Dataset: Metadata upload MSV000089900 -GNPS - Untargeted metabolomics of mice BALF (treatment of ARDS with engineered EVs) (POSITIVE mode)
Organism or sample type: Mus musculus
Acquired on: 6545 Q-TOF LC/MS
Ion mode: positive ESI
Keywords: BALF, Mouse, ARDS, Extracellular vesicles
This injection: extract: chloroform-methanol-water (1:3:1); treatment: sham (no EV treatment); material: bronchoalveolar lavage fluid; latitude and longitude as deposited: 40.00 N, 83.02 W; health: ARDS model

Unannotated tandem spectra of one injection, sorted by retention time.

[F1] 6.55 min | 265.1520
**main peaks [over 15%]** 248.1257; 265.1514
**other peaks [up to 15%]** 118.9176; 118.9871; 120.0790; 121.0262; 125.0244; 133.0652; 168.8549; 177.0901; 182.9146; 193.9430; 246.9138; 246.9678

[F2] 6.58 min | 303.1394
**main peaks [over 15%]** 303.1399
**other peaks [up to 15%]** 245.8834; 260.8919; 269.8712; 270.9138; 271.0138; 271.0767; 271.0935; 272.7620; 284.8758; 284.9180; 284.9394; 284.9758; 285.8964

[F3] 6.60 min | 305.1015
**main peaks [over 15%]** 109.1002; 150.9696; 189.0466; 196.9012; 199.0540; 224.9048; 229.0633; 241.0009; 245.1048; 273.0931; 273.1306; 273.8634; 286.9467; 287.1079

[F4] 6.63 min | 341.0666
**main peaks [over 15%]** 277.0943
**other peaks [up to 15%]** 84.0797; 105.0346; 168.9825; 202.9544; 203.1003; 225.0421; 239.0522; 265.1490; 294.8799; 302.8934; 304.8788; 304.9203; 309.0653

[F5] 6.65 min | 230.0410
**main peaks [over 15%]** 84.9598; 99.0455; 149.9580; 152.9002; 153.9082; 155.8979; 176.2293; 179.9933; 182.9339; 185.0685; 187.1206; 198.0441; 198.9103; 212.1617

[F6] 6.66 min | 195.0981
**main peaks [over 15%]** 84.9597; 133.0020; 135.0419; 195.0992
**other peaks [up to 15%]** 74.9304; 85.9429; 144.9316; 148.9592; 150.9540; 162.9037; 163.0014; 177.0314; 177.0894; 177.9084

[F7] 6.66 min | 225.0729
**main peaks [over 15%]** 84.9566; 107.0485; 117.0309; 148.9434; 160.9398; 178.9595; 206.9809; 207.0944; 225.0747
**other peaks [up to 15%]** 204.9540; 207.0088

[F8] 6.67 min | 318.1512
**main peaks [over 15%]** 318.1517
**other peaks [up to 15%]** 60.0814; 272.1065; 285.8679; 285.9053; 285.9380; 285.9556; 286.8181; 286.9279; 287.0986; 299.9507; 300.1027; 300.9691; 301.0120

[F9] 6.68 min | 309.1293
**main peaks [over 15%]** 309.1302
**other peaks [up to 15%]** 82.9791; 87.0418; 98.9739; 102.9958; 192.9783; 207.0984; 221.1117; 228.8848; 232.9751; 233.1355; 244.9261; 252.9564; 291.1265

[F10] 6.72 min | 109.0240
**main peaks [over 15%]** 76.9978; 77.0150
**other peaks [up to 15%]** 59.0063; 68.9674; 68.9818; 76.9289; 79.0109; 80.9467; 95.0050

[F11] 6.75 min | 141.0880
**main peaks [over 15%]** 76.9277; 76.9963; 79.0143; 122.9457; 125.0582
**other peaks [up to 15%]** 90.8996; 107.0479; 109.0202; 122.9125; 136.9298

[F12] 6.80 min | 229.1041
**main peaks [over 15%]** 218.9666; 229.1028
**other peaks [up to 15%]** 83.0080; 118.9209; 162.9301; 182.9328; 182.9905; 196.9308; 196.9697; 210.9426; 211.0001; 212.9395; 219.8730; 220.1618

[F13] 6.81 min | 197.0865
**main peaks [over 15%]** 56.9629; 80.9639; 84.9593; 117.0314; 133.0231; 135.0128; 135.0396; 146.9595; 147.0038; 147.0168; 147.0384; 155.9425; 164.9453; 179.0695

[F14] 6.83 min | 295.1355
**main peaks [over 15%]** 84.0445; 120.0777; 162.0399; 166.0845; 262.9401
**other peaks [up to 15%]** 84.9583; 88.9808; 186.0922; 212.9439; 226.9614; 226.9949; 230.9524; 244.9379; 250.9546

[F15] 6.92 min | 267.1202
**main peaks [over 15%]** 234.9500; 267.1204
**other peaks [up to 15%]** 73.0263; 87.0382; 158.8920; 161.0768; 172.9311; 207.0558; 216.9353; 220.1252; 230.8778; 236.8426; 248.9642; 249.0568

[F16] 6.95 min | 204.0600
**main peaks [over 15%]** 58.9611; 84.9572; 85.0279; 176.0253; 204.0587
**other peaks [up to 15%]** 56.9666; 95.0818; 125.9962; 126.0077; 141.9417; 151.0749; 154.9752; 160.0586; 170.0461

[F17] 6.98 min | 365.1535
**main peaks [over 15%]** 233.0687; 321.1208; 333.1515; 365.1571
**other peaks [up to 15%]** 189.0400; 215.0574; 259.0849; 277.0973; 301.1264; 303.1092; 305.1487; 314.9289; 319.1018; 347.1695

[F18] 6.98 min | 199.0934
**main peaks [over 15%]** 150.9665; 199.0921
**other peaks [up to 15%]** 98.0351; 120.9541; 120.9719; 124.9360; 134.8880; 134.9061; 135.0412; 138.9605; 144.9595; 166.9868; 180.9030; 181.0092

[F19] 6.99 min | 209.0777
**main peaks [over 15%]** 103.0119; 136.9295; 139.9679; 146.9530; 159.9588; 176.9570; 190.9400; 199.0077; 209.0757
**other peaks [up to 15%]** 61.0381; 84.9596; 103.0238; 163.9781; 206.9513

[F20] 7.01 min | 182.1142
**main peaks [over 15%]** 182.1146
**other peaks [up to 15%]** 131.9457; 135.9418; 136.9277; 149.9574; 149.9930; 150.0374; 151.9176; 151.9599; 153.9374; 162.0261; 164.0563; 164.9680; 172.8935

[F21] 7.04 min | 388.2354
**main peaks [over 15%]** 72.0805; 115.0558; 159.0826; 203.1088; 322.8269; 333.9429
**other peaks [up to 15%]** 209.0507; 260.1951; 263.0461; 301.1241; 304.7971; 352.1415; 353.0619; 356.9091

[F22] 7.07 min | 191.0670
**main peaks [over 15%]** 55.0535; 71.9524; 84.9577; 86.9535; 126.9701; 128.9424; 136.9339; 141.0369; 145.0162; 152.9745; 161.0641; 172.9363; 172.9852; 180.9097

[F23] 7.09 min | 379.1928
**main peaks [over 15%]** 347.1660; 379.1926
**other peaks [up to 15%]** 247.0820; 277.0955

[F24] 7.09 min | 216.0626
**main peaks [over 15%]** 134.9412; 141.9137; 144.0299; 150.9255; 166.9635; 183.9660; 200.8457
**other peaks [up to 15%]** 144.0844

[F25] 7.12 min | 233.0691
**main peaks [over 15%]** 70.9801; 77.0067; 112.9893; 122.9887; 129.0204; 136.9315; 156.8884; 158.9839; 172.1339; 173.1358; 187.0630; 196.8553; 197.1349; 214.9440

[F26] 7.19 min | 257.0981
**main peaks [over 15%]** 145.0161; 167.0371; 178.9117; 193.0549; 195.1003; 206.9392; 238.9452; 257.0987
**other peaks [up to 15%]** 145.0287; 181.0678; 183.0461; 192.9396; 206.9642; 239.0670

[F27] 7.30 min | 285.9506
**main peaks [over 15%]** 60.0785; 222.0828; 253.9253; 253.9897
**other peaks [up to 15%]** 160.0412; 223.9234; 253.8722; 268.9283; 270.1514

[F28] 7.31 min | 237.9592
**main peaks [over 15%]** 142.1569; 146.9459; 154.8836; 172.9323; 173.9640; 178.0034; 178.1159; 205.9355; 206.0467; 217.9002; 220.1303
**other peaks [up to 15%]** 171.0985; 205.9901

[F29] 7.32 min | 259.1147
**main peaks [over 15%]** 259.1127
**other peaks [up to 15%]** 125.0585; 136.0447; 173.0770; 194.9040; 194.9306; 194.9588; 212.9175; 219.0970; 226.8821; 226.9580; 226.9785; 227.0572; 241.0591

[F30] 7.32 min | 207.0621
**main peaks [over 15%]** 84.9582; 115.9521; 120.9486; 126.9607; 132.8833; 144.9176; 156.9569; 156.9740; 160.9780; 163.0697; 186.8754; 189.1496; 207.0657
**other peaks [up to 15%]** 132.9056

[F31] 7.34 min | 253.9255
**main peaks [over 15%]** 173.9657; 189.9608; 217.9388; 253.9235
**other peaks [up to 15%]** 92.0258; 101.0359; 159.9187; 196.1796; 203.9547

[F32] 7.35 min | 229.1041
**main peaks [over 15%]** 56.9657; 84.9573; 109.0231; 124.9963; 162.9802; 182.0217; 197.0771; 229.1037
**other peaks [up to 15%]** 98.9728; 134.8877; 165.0349; 170.0152; 196.8608; 210.9027

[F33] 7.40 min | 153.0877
**main peaks [over 15%]** 55.0016; 56.9626; 59.0703; 84.9585; 88.9046; 88.9519; 88.9794; 90.9926; 102.9958; 104.9579; 107.0480; 121.0032; 122.9667; 124.9567

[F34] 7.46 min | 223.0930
**main peaks [over 15%]** 82.9602; 84.9583; 96.9613; 156.9238; 160.9764; 163.1096; 172.9337; 172.9562; 186.9794; 187.9359; 194.9295; 205.0429; 205.0842; 223.0929

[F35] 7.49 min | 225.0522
**main peaks [over 15%]** 84.9590; 93.0125; 120.9092; 124.9876; 150.9544; 160.9357; 162.9796; 174.9619; 178.9125; 179.1218; 181.0041; 181.0520; 188.9288; 192.9391

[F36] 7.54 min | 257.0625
**main peaks [over 15%]** 83.0270; 84.9591; 110.9702; 130.9338; 167.0320; 169.0518; 174.8786; 174.8929; 175.8746; 178.9104; 179.0376; 193.9820; 220.9228; 257.0656

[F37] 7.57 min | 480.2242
**main peaks [over 15%]** 480.2273
**other peaks [up to 15%]** 152.0350; 434.1326; 434.1589; 437.8373; 461.8488; 462.2055; 474.9332; 477.0290

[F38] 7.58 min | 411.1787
**main peaks [over 15%]** 189.0429; 233.0656; 245.0924; 393.1498; 411.1800
**other peaks [up to 15%]** 129.1055; 158.0279; 214.9184; 225.1062; 235.0713; 322.1341; 329.3479; 393.2014; 402.2111

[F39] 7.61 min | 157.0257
**main peaks [over 15%]** 55.0535; 59.0461; 82.9596; 84.9600; 92.8989; 92.9449; 96.9351; 97.0641; 98.9726; 111.0033; 120.9530; 124.9290; 126.9606; 138.9635

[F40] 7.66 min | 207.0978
**main peaks [over 15%]** 207.0988
**other peaks [up to 15%]** 128.9527; 128.9782; 161.0103; 161.0299; 161.0544; 162.8897; 174.9597; 174.9928; 183.9003; 185.1346; 189.0142; 198.9545

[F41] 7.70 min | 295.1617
**main peaks [over 15%]** 295.1611
**other peaks [up to 15%]** 128.0671; 180.8943; 207.0993; 208.8961; 237.0670; 237.1086; 242.9357; 244.9623; 248.9579; 249.1613; 249.8579; 277.1193; 277.1542

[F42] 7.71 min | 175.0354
**main peaks [over 15%]** 56.9635; 73.0845; 83.0106; 84.9601; 87.0423; 100.9909; 113.0702; 115.0708; 116.0687; 146.0269; 154.9769; 160.9678
**other peaks [up to 15%]** 124.9515; 131.0292

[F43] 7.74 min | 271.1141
**main peaks [over 15%]** 70.0657; 88.9742; 125.0210; 131.0018; 136.0614; 162.8939; 190.1195; 202.9892; 207.0660; 213.1089; 226.1788; 234.9435
**other peaks [up to 15%]** 238.9611; 254.1722

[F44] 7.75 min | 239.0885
**main peaks [over 15%]** 84.9593; 89.0619; 111.0782; 128.1062; 149.0283; 151.0711; 161.0214; 188.1255; 188.9162; 192.9703; 193.0493; 221.0248; 221.1228; 239.0884

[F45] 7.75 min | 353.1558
**main peaks [over 15%]** 111.0042; 209.0757; 247.1308; 265.1412; 353.1548
**other peaks [up to 15%]** 119.0844; 167.0697; 177.1216; 207.0950; 223.0834; 270.9155; 303.7733; 310.1113; 341.1248

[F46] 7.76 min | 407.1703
**main peaks [over 15%]** 233.0699; 277.0932; 321.1213; 375.1625
**other peaks [up to 15%]** 86.0971; 170.0588; 189.0399; 215.0547; 229.0710; 242.1378; 260.9806; 315.0407; 337.3430; 371.0876

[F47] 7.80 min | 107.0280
**main peaks [over 15%]** 59.0064; 74.9292; 75.0022; 77.0156; 89.0150
**other peaks [up to 15%]** 60.9838; 93.0117

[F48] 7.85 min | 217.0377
**main peaks [over 15%]** 184.9843; 198.9800; 199.0253; 217.0357
**other peaks [up to 15%]** 84.9577; 125.0219; 125.0480; 139.0730; 184.9297; 185.0495; 188.9206; 196.9789; 199.0405; 199.0617

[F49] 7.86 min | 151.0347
**main peaks [over 15%]** 55.0517; 60.9865; 68.9830; 73.0037; 75.0003; 84.9608; 86.9584; 88.9962; 100.1090; 103.0127; 104.9591; 122.9373; 133.0223
**other peaks [up to 15%]** 64.9464

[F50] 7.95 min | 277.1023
**main peaks [over 15%]** 70.0648; 84.9596; 115.0045; 124.9916; 168.9201; 171.0326; 175.1512; 178.9378; 226.9092; 230.9938; 231.0674; 231.0938; 258.9116; 260.0508

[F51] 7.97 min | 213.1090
**main peaks [over 15%]** 88.9101; 123.0129; 134.9399; 147.0201; 151.9229; 153.0073; 162.9350; 163.0339; 167.0368; 168.9357; 180.9172; 181.0236; 182.9291; 195.0978

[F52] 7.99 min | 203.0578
**main peaks [over 15%]** 56.9637; 84.9602; 139.0419; 152.9791
**other peaks [up to 15%]** 58.9581; 128.9820; 134.9370; 136.9816; 138.9653; 140.9355; 166.9917; 201.0231; 203.0584

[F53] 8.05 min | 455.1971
**main peaks [over 15%]** 189.0411; 222.1626; 233.0666; 256.0944; 268.9299; 277.0910; 301.9452; 361.1437; 409.1693; 423.9651; 426.2949; 437.1753
**other peaks [up to 15%]** 145.0135; 203.1278

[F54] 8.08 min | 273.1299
**main peaks [over 15%]** 241.1039; 273.1273
**other peaks [up to 15%]** 85.0247; 101.0154; 155.1056; 172.9711; 187.0649; 193.0527; 204.9798; 208.9338; 214.1229; 227.2092; 240.9960; 255.0588

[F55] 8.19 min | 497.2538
**main peaks [over 15%]** 365.1464; 451.1794; 497.2554
**other peaks [up to 15%]** 86.0940; 215.0610; 234.0645; 259.0829; 321.1212; 405.7490; 411.1565; 433.2020; 465.2300; 479.2320; 485.8655

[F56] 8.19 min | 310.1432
**main peaks [over 15%]** 310.1451
**other peaks [up to 15%]** 262.9495; 270.0749; 273.9432; 277.8976; 277.9157; 277.9830; 278.8668; 278.9670; 282.9440; 291.9330; 291.9770; 292.1194; 292.9165

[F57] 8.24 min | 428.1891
**main peaks [over 15%]** 184.0733; 248.1252; 428.1893
**other peaks [up to 15%]** 203.0533; 245.1352; 250.1395; 405.7238; 405.7558; 424.1212

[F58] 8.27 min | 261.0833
**main peaks [over 15%]** 80.9459; 84.9598; 98.9732; 100.9856; 116.0669; 153.0002; 174.8800; 196.9032; 196.9432; 200.1624; 210.9881; 215.1130; 216.1222; 261.0825

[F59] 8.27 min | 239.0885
**main peaks [over 15%]** 239.0879
**other peaks [up to 15%]** 98.0551; 100.9902; 105.0716; 160.9367; 165.1244; 165.1553; 192.9622; 204.0649

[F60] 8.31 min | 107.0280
**main peaks [over 15%]** 107.0283
**other peaks [up to 15%]** 74.9307; 75.0012; 77.0163; 79.0546; 88.9533; 93.0119; 105.0130

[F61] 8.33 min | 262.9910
**main peaks [over 15%]** 59.0460; 81.0162; 84.9587; 127.9773; 158.0007; 198.9387; 204.9597
**other peaks [up to 15%]** 69.0316; 148.0068; 156.8926; 175.0303; 198.8803; 204.0758; 208.9371

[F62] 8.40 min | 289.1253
**main peaks [over 15%]** 289.1252
**other peaks [up to 15%]** 129.0360; 150.8979; 168.1025; 171.0286; 183.8890; 195.0702; 208.8784; 212.1258; 217.1006; 220.8603; 238.9997; 244.9166; 261.0932

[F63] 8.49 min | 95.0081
**main peaks [over 15%]** 62.9816; 76.9951; 92.9917
**other peaks [up to 15%]** 68.9634; 76.9268; 77.0424; 92.9708

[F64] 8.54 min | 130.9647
**main peaks [over 15%]** 84.9593; 130.9624
**other peaks [up to 15%]** 85.9453; 86.9511; 113.1230; 114.9968; 123.9754

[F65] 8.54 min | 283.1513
**main peaks [over 15%]** 139.0739; 195.1365; 283.1509
**other peaks [up to 15%]** 98.9828; 144.9822; 164.0273; 177.1253; 183.1003; 188.9193; 220.0899; 225.1009; 232.8643; 236.8785; 265.1445

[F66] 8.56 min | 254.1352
**main peaks [over 15%]** 204.0395; 254.1356
**other peaks [up to 15%]** 84.9564; 110.0621; 158.9928; 160.8913; 189.9161; 191.9535; 192.9366; 203.9815; 204.0108; 208.9350; 226.9485; 236.9352

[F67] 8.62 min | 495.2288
**main peaks [over 15%]** 71.0474; 99.0416; 277.0954; 365.1465; 409.1717; 463.2119
**other peaks [up to 15%]** 105.0687; 142.0566; 233.0671; 303.1100; 323.1139; 377.1818; 413.3926; 491.2490

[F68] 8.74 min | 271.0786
**main peaks [over 15%]** 271.0777
**other peaks [up to 15%]** 227.1062; 238.9661; 252.8323; 252.9151

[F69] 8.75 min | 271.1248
**main peaks [over 15%]** 271.1286
**other peaks [up to 15%]** 238.9651

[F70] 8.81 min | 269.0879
**main peaks [over 15%]** 269.0880
**other peaks [up to 15%]** 111.0043; 175.0023; 215.1037; 218.9310; 218.9891; 221.0194; 236.8213; 236.9148; 236.9449; 236.9953; 237.0396; 237.0898; 251.0231

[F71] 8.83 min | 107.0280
**main peaks [over 15%]** 59.0064; 74.9299; 75.0017
**other peaks [up to 15%]** 78.9823; 89.0178; 93.0119

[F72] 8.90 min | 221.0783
**main peaks [over 15%]** 55.0543; 84.9600; 137.0535; 152.9259; 171.0077; 184.9710; 196.9834; 202.9582; 203.9111; 205.1123; 221.0758
**other peaks [up to 15%]** 170.9482; 171.9267; 176.0008

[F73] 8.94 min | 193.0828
**main peaks [over 15%]** 74.9280; 84.9593; 102.9957; 104.9908; 128.9656; 130.9899; 131.0074; 147.0235; 151.0296; 160.9397; 160.9801; 164.9615; 174.9765; 193.0810

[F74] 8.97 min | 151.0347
**main peaks [over 15%]** 133.0245; 151.0354
**other peaks [up to 15%]** 57.0711; 70.9764; 75.0033; 86.9554; 88.9645; 107.0163; 116.9849; 117.9694; 118.9212; 118.9836; 132.9599; 132.9776

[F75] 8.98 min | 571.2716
**main peaks [over 15%]** 571.2724
**other peaks [up to 15%]** 405.1737; 493.2255; 534.2452; 539.3259; 552.4834; 558.6436; 562.4931; 563.0375; 564.1439; 566.8743; 568.7848; 568.9367; 569.5656

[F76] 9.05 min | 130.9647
**main peaks [over 15%]** 84.9598
**other peaks [up to 15%]** 102.9534; 130.9642

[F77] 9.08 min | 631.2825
**main peaks [over 15%]** 585.2774; 631.2815
**other peaks [up to 15%]** 586.2737; 628.4056; 628.4897; 629.2976; 629.4086; 629.4801

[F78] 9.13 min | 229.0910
**main peaks [over 15%]** 179.0548; 197.0490; 197.0637
**other peaks [up to 15%]** 84.9588; 120.9494; 125.0528; 135.0392; 136.0451; 138.9877; 139.9275; 164.9069; 174.9818; 181.0456; 211.0483

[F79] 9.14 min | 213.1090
**main peaks [over 15%]** 86.0939; 139.0056; 151.0062; 180.9771; 181.0690; 195.0331; 195.1017
**other peaks [up to 15%]** 84.9585; 95.0146; 134.9371; 135.0093; 137.0409; 141.0365; 180.9488

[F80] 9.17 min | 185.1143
**main peaks [over 15%]** 102.9398; 105.0081; 120.9989; 122.9678; 134.8889; 135.0200; 152.9766; 167.0031; 185.1152
**other peaks [up to 15%]** 93.0670; 136.9799; 138.9610; 152.9003; 159.0064

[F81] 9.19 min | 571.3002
**main peaks [over 15%]** 553.2808
**other peaks [up to 15%]** 81.0313; 93.0701; 105.0699; 113.0595; 154.0981; 184.1071; 200.1027; 201.0724; 206.1203; 451.9328; 456.9537; 497.2298; 507.2728

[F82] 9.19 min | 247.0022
**main peaks [over 15%]** 56.9634; 84.9603; 140.9161; 197.0445; 200.9948
**other peaks [up to 15%]** 87.0128; 129.0210; 136.9314; 145.0407; 154.9969; 170.9260; 209.8715; 219.0543; 246.9996

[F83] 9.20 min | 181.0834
**main peaks [over 15%]** 84.9590; 116.9816
**other peaks [up to 15%]** 65.0252; 81.0544; 88.9504; 93.0138; 104.9591; 122.0071; 123.0829; 124.0963; 133.0500; 133.9238; 139.0084; 150.9645

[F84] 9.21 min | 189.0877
**main peaks [over 15%]** 55.0155; 83.0824; 84.9595; 85.0814; 91.0519; 95.9949; 114.9705; 129.0682; 133.0611; 140.9663; 152.9019; 158.9271; 161.0246; 171.0101

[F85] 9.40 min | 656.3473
**main peaks [over 15%]** 656.3475
**other peaks [up to 15%]** 528.9409; 559.1221; 559.9694; 603.8813; 622.3227; 628.4736; 630.1138; 642.6761; 648.4353; 653.5919; 654.6586; 654.7155; 654.8135

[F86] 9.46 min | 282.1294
**main peaks [over 15%]** 83.0839; 112.0350; 171.1137; 282.1336
**other peaks [up to 15%]** 107.9813; 160.9926; 199.9304; 218.1008; 221.2143; 222.0755; 231.9580; 232.9542; 246.9205; 251.3149

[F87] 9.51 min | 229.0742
**main peaks [over 15%]** 56.9616; 76.0220; 84.9590; 95.0133; 96.9922; 155.0005; 155.0349; 165.0556; 199.0590; 219.9268; 229.0739
**other peaks [up to 15%]** 113.0592; 164.9778; 165.0800

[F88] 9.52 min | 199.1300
**main peaks [over 15%]** 56.9654; 84.9593; 88.9491; 166.9595; 199.1297
**other peaks [up to 15%]** 97.0972; 98.9862; 107.0491; 124.9384; 153.0170; 162.9608; 171.1566; 180.9688

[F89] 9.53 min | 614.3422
**main peaks [over 15%]** 614.3418
**other peaks [up to 15%]** 203.1078; 517.7660; 530.4487; 580.8256; 587.0657; 605.1940; 610.0375; 610.3450; 611.0314; 611.4382; 611.6882; 611.8093; 612.5106

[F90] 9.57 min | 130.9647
**main peaks [over 15%]** 84.9588; 130.9642
**other peaks [up to 15%]** 73.0639; 86.9733; 114.9683; 115.0247

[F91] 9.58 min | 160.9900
**main peaks [over 15%]** 68.9808; 117.0002; 160.9900
**other peaks [up to 15%]** 56.9656; 85.0137; 91.0519; 109.0209; 116.9305; 128.9829; 129.0155; 131.0081
